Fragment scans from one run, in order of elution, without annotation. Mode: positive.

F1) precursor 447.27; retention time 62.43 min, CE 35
#Product m/z,Intensity %
393.77,100
367.03,90
429.25,70
411.30,44
375.85,35
257.16,35
255.44,27
392.79,25
313.23,21
394.69,20
241.03,18
231.92,17
249.43,16
221.08,16

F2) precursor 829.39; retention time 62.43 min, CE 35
#Product m/z,Intensity %
250.10,100
619.15,79
620.32,65
474.12,60
723.34,59
293.19,48
356.16,43
724.49,33
291.06,22
475.29,22
811.46,22
292.22,14
338.11,14
812.45,14

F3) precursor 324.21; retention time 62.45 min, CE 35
#Product m/z,Intensity %
268.09,100
212.01,3

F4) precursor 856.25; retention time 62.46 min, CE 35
#Product m/z,Intensity %
605.06,100
622.86,63
587.06,58
640.78,30
568.98,22
586.29,17
357.11,17
536.72,10
374.91,9
748.81,8
730.85,8
802.74,7
464.92,7
532.98,7

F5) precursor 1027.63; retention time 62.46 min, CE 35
#Product m/z,Intensity %
996.32,100
1010.64,56
559.37,24
524.28,22
526.83,18
385.52,14
868.48,13
645.43,12
848.27,11
776.07,8
846.86,8
1017.71,8
966.10,7
613.60,5

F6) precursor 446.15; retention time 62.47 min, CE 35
#Product m/z,Intensity %
392.92,100
248.85,38
410.69,35
230.86,32
428.35,17
375.06,14
427.46,8
371.66,6
356.69,5
227.25,5
212.89,5
283.19,4
255.12,4
252.80,3

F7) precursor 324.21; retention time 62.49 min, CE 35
#Product m/z,Intensity %
268.14,100
212.16,4

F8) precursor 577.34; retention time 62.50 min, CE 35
#Product m/z,Intensity %
559.37,100
541.10,43
285.23,26
431.33,21
395.22,21
413.33,20
377.25,18
523.37,16
257.24,15
433.15,12
197.12,12
315.13,12
415.14,12
503.45,8

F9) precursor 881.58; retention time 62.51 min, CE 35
#Product m/z,Intensity %
701.47,100
863.18,83
719.53,81
865.32,28
452.42,24
623.36,24
529.12,24
683.48,23
752.74,17
845.25,17
627.40,16
697.63,15
288.96,14
753.40,13

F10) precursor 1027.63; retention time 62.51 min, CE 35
#Product m/z,Intensity %
1010.49,100
813.24,80
947.58,49
830.48,48
978.75,46
540.68,26
996.05,25
807.29,24
624.63,23
864.75,21
627.39,16
847.71,14
659.12,14
996.66,11

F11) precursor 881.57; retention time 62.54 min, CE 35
#Product m/z,Intensity %
719.53,100
701.55,92
700.60,44
801.12,34
823.83,26
863.28,26
776.43,22
636.94,22
793.41,21
837.63,19
461.02,18
539.20,17
560.71,15
449.57,15

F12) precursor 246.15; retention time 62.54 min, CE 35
#Product m/z,Intensity %
228.97,100
200.08,10
142.03,7

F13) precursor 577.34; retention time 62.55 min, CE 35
#Product m/z,Intensity %
559.20,100
541.22,36
413.16,30
431.17,20
377.28,18
560.26,18
395.19,15
496.98,12
256.94,12
531.18,8
375.34,7
252.20,7
369.02,6
554.72,6

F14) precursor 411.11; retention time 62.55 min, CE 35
#Product m/z,Intensity %
392.80,100
393.50,64
370.46,18
401.99,11
365.34,11
228.88,11
375.24,11
170.87,8
383.31,7
202.97,7
372.10,7
126.79,7
329.95,6
313.33,6

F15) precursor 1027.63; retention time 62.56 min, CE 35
#Product m/z,Intensity %
659.32,100
966.49,60
628.18,45
461.23,43
848.31,34
660.50,31
1010.01,30
996.49,21
1012.11,21
658.42,21
1010.65,18
963.92,10
952.32,7
640.90,7

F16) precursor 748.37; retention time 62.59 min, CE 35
#Product m/z,Intensity %
585.28,100
410.93,76
730.39,70
729.50,45
731.55,38
429.07,34
493.77,29
645.36,27
248.88,26
515.20,23
274.47,20
256.09,20
558.40,18
713.30,18

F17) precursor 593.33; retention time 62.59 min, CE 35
#Product m/z,Intensity %
431.15,100
575.50,96
557.25,93
395.35,74
412.90,38
283.25,37
255.25,32
574.85,28
365.35,23
267.23,22
411.37,21
227.26,21
445.29,19
549.29,17

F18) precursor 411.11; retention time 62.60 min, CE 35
#Product m/z,Intensity %
392.73,100
393.44,71
375.03,19
249.03,16
230.98,11
265.09,7
306.99,6
367.44,6
349.24,6
223.29,6
372.27,6
159.16,6
295.33,6
361.63,6

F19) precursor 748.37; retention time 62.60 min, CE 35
#Product m/z,Intensity %
731.07,100
248.69,28
515.63,28
712.56,27
392.82,23
450.66,22
374.26,21
568.08,21
516.30,19
578.85,18
514.01,15
624.41,15
543.13,14
412.24,14

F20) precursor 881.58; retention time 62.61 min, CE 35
#Product m/z,Intensity %
701.57,100
827.29,76
719.62,53
863.21,36
525.10,26
845.21,24
683.59,19
585.32,19
553.48,18
571.45,18
483.17,17
866.03,16
448.52,14
339.57,12

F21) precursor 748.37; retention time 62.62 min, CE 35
#Product m/z,Intensity %
729.88,100
515.27,96
410.96,91
302.96,88
533.17,78
732.58,57
392.99,43
465.26,38
624.25,32
585.19,32
253.24,31
730.56,27
284.03,27
295.34,24

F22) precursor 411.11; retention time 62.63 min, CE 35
#Product m/z,Intensity %
393.21,100
392.44,46
231.17,14
375.07,12
370.46,10
249.00,8
185.05,6
365.09,6
171.12,5
252.91,5
367.45,5
235.14,5
357.25,4
175.16,4

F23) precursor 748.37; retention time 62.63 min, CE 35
#Product m/z,Intensity %
731.80,100
714.00,86
421.20,55
651.42,51
467.09,42
249.84,41
627.75,37
712.86,37
658.73,37
730.09,35
471.99,34
348.95,33
459.26,32
410.66,31

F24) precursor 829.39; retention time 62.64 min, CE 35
#Product m/z,Intensity %
619.22,100
250.16,51
723.43,38
474.23,30
602.15,22
291.17,21
356.16,18
293.19,18
811.45,16
500.05,9
309.17,9
355.30,7
810.80,7
338.20,5

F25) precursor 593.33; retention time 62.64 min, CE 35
#Product m/z,Intensity %
575.11,100
395.31,45
431.29,40
557.39,37
310.06,25
283.26,23
429.43,18
257.27,16
377.21,15
359.27,15
412.98,14
367.32,13
288.96,12
327.36,11

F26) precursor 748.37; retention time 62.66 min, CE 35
#Product m/z,Intensity %
515.17,100
392.96,89
585.35,80
410.79,69
497.17,68
303.17,65
249.15,54
730.52,43
447.30,36
584.38,36
711.60,35
550.75,34
729.28,32
568.57,30

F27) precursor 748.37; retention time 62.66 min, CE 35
#Product m/z,Intensity %
730.22,100
731.39,92
277.27,65
712.55,64
713.57,48
312.08,38
634.69,32
487.20,32
497.53,31
533.14,30
586.38,30
465.25,28
693.10,26
430.31,25

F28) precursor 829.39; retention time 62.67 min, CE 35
#Product m/z,Intensity %
619.23,100
250.21,67
723.36,59
474.21,35
291.19,26
356.24,19
293.11,19
602.27,18
811.55,16
500.24,12
338.33,6
265.16,5
310.39,4
355.16,4

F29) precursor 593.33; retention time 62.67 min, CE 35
#Product m/z,Intensity %
575.24,100
395.13,83
413.37,71
557.34,56
431.19,55
267.20,54
367.25,51
309.28,40
257.01,35
201.22,32
549.13,31
574.52,30
360.22,24
519.68,24

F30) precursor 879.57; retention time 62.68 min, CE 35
#Product m/z,Intensity %
701.47,100
864.93,91
863.53,87
652.16,74
719.38,68
827.46,61
277.01,40
849.55,38
650.13,37
571.65,34
695.45,29
533.28,29
837.65,25
255.31,21

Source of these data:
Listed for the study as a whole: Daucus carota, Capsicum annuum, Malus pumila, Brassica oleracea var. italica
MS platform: LTQ-FT (Thermo Fisher Scientific)
Sample: tissue: fruit; organism: Capsicum annuum; isolate: KDRI2022_SE62_KP009
Data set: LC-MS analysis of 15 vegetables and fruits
